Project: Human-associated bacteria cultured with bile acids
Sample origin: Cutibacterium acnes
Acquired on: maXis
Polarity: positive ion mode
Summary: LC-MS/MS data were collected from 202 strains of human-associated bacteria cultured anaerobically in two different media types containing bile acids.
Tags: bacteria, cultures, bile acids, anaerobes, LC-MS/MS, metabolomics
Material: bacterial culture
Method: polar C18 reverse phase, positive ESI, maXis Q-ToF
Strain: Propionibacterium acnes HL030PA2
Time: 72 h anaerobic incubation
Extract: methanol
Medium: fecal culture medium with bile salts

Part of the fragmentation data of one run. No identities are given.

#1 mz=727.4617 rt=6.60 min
86.0966 87
158.9630 160
184.0740 999
222.9630 103
226.9538 99
252.8821 148
254.8944 89
264.9274 218
270.8791 101
290.2571 93
344.2212 148
402.1579 99
473.3976 108
475.3852 122
542.2518 106
672.5578 97
724.4756 91
727.4648 940

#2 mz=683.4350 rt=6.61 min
191.0653 44
204.0945 48
216.9280 59
265.1225 42
341.1956 50
345.2477 68
378.2579 79
401.2290 75
410.9583 58
412.8546 43
414.0927 50
436.9772 42
437.1974 60
637.8437 48
647.4389 62
668.2059 64
679.4779 52
683.4374 999

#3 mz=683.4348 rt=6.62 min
158.9598 99
174.9737 79
178.1017 88
216.9283 128
281.0468 76
300.0620 72
310.9489 78
345.2415 137
412.8535 69
529.7600 78
556.4068 72
568.1902 87
598.8515 83
645.6641 92
664.9118 83
680.4420 70
680.9169 83
683.4302 999

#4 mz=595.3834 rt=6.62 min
90.9744 85
97.1030 119
158.9657 89
180.1116 127
184.8862 117
200.9540 238
252.8812 160
280.0813 96
310.8344 83
311.2941 132
312.3277 93
320.8620 81
330.3355 76
369.3501 79
439.3504 89
544.0156 127
592.3682 93
595.3867 999

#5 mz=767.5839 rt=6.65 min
95.0852 71
107.0839 82
138.0608 93
158.9628 242
163.1455 69
184.0722 474
226.9517 436
289.2165 68
321.2578 72
339.2646 119
340.2728 73
357.2779 999
358.2797 76
359.2835 93
362.9189 174
429.2963 90
494.1872 82
767.5789 89

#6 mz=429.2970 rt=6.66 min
86.0954 63
90.9758 768
158.9608 337
169.0336 50
226.9523 175
238.8524 37
268.2057 60
341.7217 58
342.1206 45
344.1327 80
360.3633 69
365.1790 69
386.1843 78
402.2027 73
426.4760 87
427.3242 93
427.3781 41
429.2977 999

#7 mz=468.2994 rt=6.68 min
128.9543 999
165.0877 533
184.8861 599
211.0723 566
240.2324 466
255.1478 749
271.0069 716
274.1591 666
275.1563 649
284.1852 450
329.1260 549
343.2242 766
426.8087 649
429.2672 433
440.8583 616
448.1954 533
465.2261 500
465.2972 766

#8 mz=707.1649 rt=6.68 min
86.1001 87
90.9769 62
128.9510 60
158.9611 59
174.9518 85
184.0742 764
184.8899 117
185.0752 106
226.9498 266
227.9603 75
262.8721 75
322.8644 91
370.3741 79
488.1528 59
503.2561 66
576.9573 59
641.3718 65
707.1652 999

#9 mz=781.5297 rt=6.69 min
86.0975 81
128.9548 60
146.9836 175
158.9670 68
174.9484 72
184.0709 298
215.0273 56
226.9521 77
252.1713 56
310.9156 89
371.2022 74
378.9370 66
509.2814 59
598.5468 74
599.5167 111
650.9953 66
723.5638 70
781.5254 999

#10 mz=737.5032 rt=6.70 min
81.0334 30
158.9639 58
184.0730 999
186.0753 63
200.9527 60
226.9496 68
264.9292 40
343.2209 34
394.8833 29
437.0280 33
538.3553 28
558.4828 90
559.4877 35
673.5125 39
682.4767 40
683.4849 44
733.5515 28
737.5005 567

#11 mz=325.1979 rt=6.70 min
90.9766 86
91.0518 71
123.0761 75
126.1331 86
153.1127 91
186.0910 95
186.8926 118
251.9092 55
256.2560 80
269.1329 78
270.1480 57
293.1794 41
325.1987 999

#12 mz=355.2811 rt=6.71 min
79.9847 82
96.0807 70
119.0515 61
124.0491 54
133.0681 123
133.0981 125
139.0937 72
153.1660 91
175.0777 58
176.0956 79
185.8850 51
199.1456 88
245.1912 77
258.8523 54
264.2617 72
278.1809 61
312.1679 75
355.2813 999

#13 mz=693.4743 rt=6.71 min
140.0704 49
158.9626 162
159.9636 55
184.0713 409
185.0735 84
189.0122 53
226.9504 261
242.9493 70
244.1269 53
272.0406 56
274.8748 53
284.8579 55
320.8649 49
339.2076 55
413.2103 68
418.2975 52
558.9683 51
693.4744 999

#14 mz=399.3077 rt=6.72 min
86.0923 95
129.0166 70
169.0314 66
184.0690 91
210.1215 85
252.2689 70
265.2820 68
298.2752 72
311.2914 54
343.2259 89
353.2431 39
356.2931 99
399.3055 999

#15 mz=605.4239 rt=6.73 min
109.0974 89
184.0698 71
200.9504 411
226.9475 83
265.0628 75
268.9372 69
273.1879 71
292.8741 69
294.9299 95
301.1664 77
336.9226 227
343.2284 101
349.1156 73
390.2749 79
410.2730 146
467.3731 152
535.1901 79
605.4302 999

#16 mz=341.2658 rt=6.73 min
83.0835 138
84.0517 69
95.0872 89
99.1067 76
122.1034 58
125.1335 72
128.1113 67
136.1213 161
142.1570 74
156.0726 114
163.1471 83
192.1404 87
197.1358 80
264.2753 100
273.2153 90
298.2750 63
339.3527 60
341.2652 999

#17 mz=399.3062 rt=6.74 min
94.0613 33
124.9954 35
125.0959 39
127.1073 42
184.0733 164
189.0142 36
245.1941 37
257.3007 53
264.2623 45
298.2687 27
310.2129 29
343.2295 47
345.0769 24
379.3328 38
396.2440 26
397.2366 26
399.3083 999

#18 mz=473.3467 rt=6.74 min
83.0587 75
90.9772 176
120.0066 125
134.9826 41
200.9537 359
202.9900 82
289.0894 56
343.1969 52
343.2231 64
361.2505 43
400.1812 79
429.2050 80
454.2889 94
470.2831 95
470.4653 41
471.3029 69
471.4625 41
473.3419 999

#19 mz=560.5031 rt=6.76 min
80.9489 92
105.0722 92
128.9557 101
156.0913 94
179.0968 97
204.0735 92
226.9557 110
291.0880 105
296.1194 101
310.9010 101
327.2389 94
331.1300 97
358.8180 99
405.1751 101
499.2982 90
538.8334 119
558.5335 90
560.5045 999

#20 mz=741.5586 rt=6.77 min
184.0724 197
185.9796 99
200.9505 999
264.2700 208
264.9265 115
336.9260 623
378.9108 113
404.9092 223
488.4959 102
518.4918 100
558.4857 577
559.4882 457
560.4897 99
682.4809 513
683.4933 363
684.4863 177
738.4995 185
741.5508 325

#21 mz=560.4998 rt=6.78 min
139.1149 60
200.9469 53
205.0050 53
212.9350 71
218.9193 96
221.0464 50
257.2620 88
260.8536 46
284.2042 51
284.2733 46
287.9125 60
358.8862 46
377.2360 43
446.7735 53
483.3941 42
501.4044 46
558.6003 43
560.5042 999

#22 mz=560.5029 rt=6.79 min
80.9493 49
90.9762 88
184.8908 48
206.8939 49
312.2891 53
312.8791 40
324.1713 53
352.9131 49
355.0936 50
364.9960 38
416.8845 45
417.3129 39
425.2022 58
510.3191 56
519.3637 54
552.9129 47
557.8400 47
560.5031 999

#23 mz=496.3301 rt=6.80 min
90.9776 378
95.0887 87
156.9862 125
158.9639 694
181.0851 90
207.0996 54
226.9510 999
244.8439 76
284.8178 55
296.1300 81
311.2955 84
352.9805 65
382.1317 82
422.8414 59
438.8831 62
451.3157 54
494.3186 68
496.3295 527

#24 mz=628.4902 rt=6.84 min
90.9748 166
128.9555 73
158.9667 61
200.9513 55
216.9164 73
218.9260 97
264.2695 146
265.9492 62
359.2187 62
369.1118 59
378.2678 73
486.1334 73
495.2449 70
560.2310 64
560.4241 59
560.5021 999
561.5069 844
584.5417 58

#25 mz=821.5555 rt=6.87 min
80.9461 29
86.0961 41
125.0005 38
184.0730 999
185.0743 119
186.0799 41
226.9517 79
300.2953 42
560.4949 28
638.6132 29
640.6049 40
642.5696 84
643.5765 39
765.6058 25
766.5706 122
767.5905 53
817.6760 25
821.5589 254

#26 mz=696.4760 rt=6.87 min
90.9754 59
163.0749 42
216.9197 52
226.9503 280
283.2872 43
286.0404 48
305.9076 44
353.1532 49
400.9026 45
430.2474 58
453.5399 47
499.1710 55
560.5039 999
561.5018 414
562.5062 54
580.5498 59
639.4105 76
694.6315 387

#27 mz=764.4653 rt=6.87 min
75.0418 36
90.9755 145
124.9844 44
124.9996 54
142.9472 41
145.0464 36
158.9643 273
167.0629 36
167.0809 38
184.0730 999
185.0760 103
216.9233 160
226.9519 372
264.2623 78
346.6935 53
560.4980 84
762.5076 39
762.5978 60

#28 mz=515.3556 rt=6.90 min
102.0912 90
128.9550 303
184.8883 151
185.8901 96
252.2666 167
256.2631 268
264.2688 935
282.0471 122
283.2665 385
284.8454 165
302.8588 128
311.2903 207
313.1963 133
314.9949 93
336.9195 117
371.2413 112
513.4999 114
515.3569 999

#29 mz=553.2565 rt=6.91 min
90.9749 38
158.9640 89
223.0634 45
226.9514 55
256.2386 34
264.2671 81
285.1090 36
311.3020 35
419.1830 86
420.1825 51
437.2635 44
490.2987 40
518.2169 58
550.6332 198
551.3507 43
551.4756 39
551.6306 80
553.2570 999

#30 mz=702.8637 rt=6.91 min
90.9745 137
105.1091 33
158.9625 214
184.0731 999
186.0727 61
200.9508 35
226.9507 849
227.9536 78
294.8673 41
294.9358 32
362.9207 51
371.1116 27
550.9157 28
553.2718 29
560.5073 148
561.5068 72
699.4631 47
700.4562 31

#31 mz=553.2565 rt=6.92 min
90.9771 48
96.0894 16
158.9613 15
232.9844 14
264.2757 18
298.3578 27
393.1848 17
419.1800 106
420.1824 17
421.1855 22
437.2777 18
438.2725 29
542.1865 17
550.5465 18
550.6340 118
551.5900 25
551.6322 68
553.2559 999

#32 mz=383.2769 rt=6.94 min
80.9473 60
80.9999 63
85.1028 68
111.0260 50
123.0426 53
147.1155 83
161.1296 37
179.0848 78
235.1312 185
249.2424 74
353.1598 58
367.1835 60
381.3275 53
383.2748 999

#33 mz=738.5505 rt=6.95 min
86.0989 34
164.0061 46
184.0725 449
185.0770 109
268.9732 36
289.0806 39
400.8991 42
558.4849 190
559.4956 59
585.1533 35
672.6266 97
673.5043 42
682.4742 161
683.4878 103
691.5114 46
735.5104 63
736.4932 106
738.5493 999

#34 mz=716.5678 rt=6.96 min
174.9536 32
184.0721 999
185.0772 33
200.9504 69
242.9399 46
252.2690 149
253.2703 34
264.2687 440
265.2685 121
282.2825 49
310.9333 47
506.4970 52
507.5181 30
518.4945 188
519.4987 51
536.5054 71
537.5162 37
698.5856 28

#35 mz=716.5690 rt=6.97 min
86.0944 44
135.1161 31
184.0727 999
200.9521 69
226.9527 32
242.9399 41
252.2673 125
264.2677 622
265.2704 177
272.2593 47
282.2834 82
310.9271 80
378.9197 43
506.4949 97
518.4952 160
519.4884 47
520.5125 50
536.5090 92

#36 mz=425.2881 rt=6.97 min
82.9430 309
91.9798 234
158.9678 343
164.9509 163
165.0142 226
167.1053 121
182.8994 117
184.8905 196
218.9186 163
223.0979 125
226.9533 109
251.1721 121
315.1228 347
322.3206 255
329.6529 205
338.2626 130
358.1606 146
425.2916 999

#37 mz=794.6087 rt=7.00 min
86.0956 48
90.9755 32
146.9828 45
184.0738 193
200.9465 77
226.9486 70
252.8779 44
264.2687 36
320.8643 78
388.8499 33
437.2043 33
612.5621 40
614.5390 35
666.5100 50
736.5612 79
738.5588 85
792.8489 34
794.6122 999

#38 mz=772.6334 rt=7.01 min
90.9772 148
146.9781 64
158.9640 159
184.0723 626
200.9498 152
226.9504 999
227.9551 80
252.2722 80
253.2698 124
264.2681 919
265.2729 125
282.2803 151
328.3212 69
362.9251 192
562.5608 78
574.5539 149
575.5649 106
592.5760 75

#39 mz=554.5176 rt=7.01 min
135.1172 76
158.9609 74
216.9216 65
226.9530 286
238.9250 49
252.2692 218
253.2728 105
264.2683 999
265.1766 60
265.2703 253
282.2716 91
283.2687 81
311.2942 124
495.3245 56
506.4833 50
518.4898 87
551.6263 143
552.6413 53

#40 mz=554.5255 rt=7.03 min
90.9811 107
107.0843 94
121.0998 61
158.9666 149
216.9267 98
226.9578 166
252.2712 208
253.2798 71
264.2727 999
265.2761 145
266.2806 54
283.2605 109
283.2883 75
311.2980 158
434.9506 60
518.5027 57
551.3361 69
551.6421 84

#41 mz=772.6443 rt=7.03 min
158.9662 109
184.0745 527
226.9550 999
252.2718 199
264.2730 809
265.2776 146
282.2852 128
294.9380 64
328.3297 70
362.9295 241
430.9154 115
562.5662 148
563.5745 116
574.5658 205
575.5733 174
576.5773 92
592.5816 90
593.5782 60
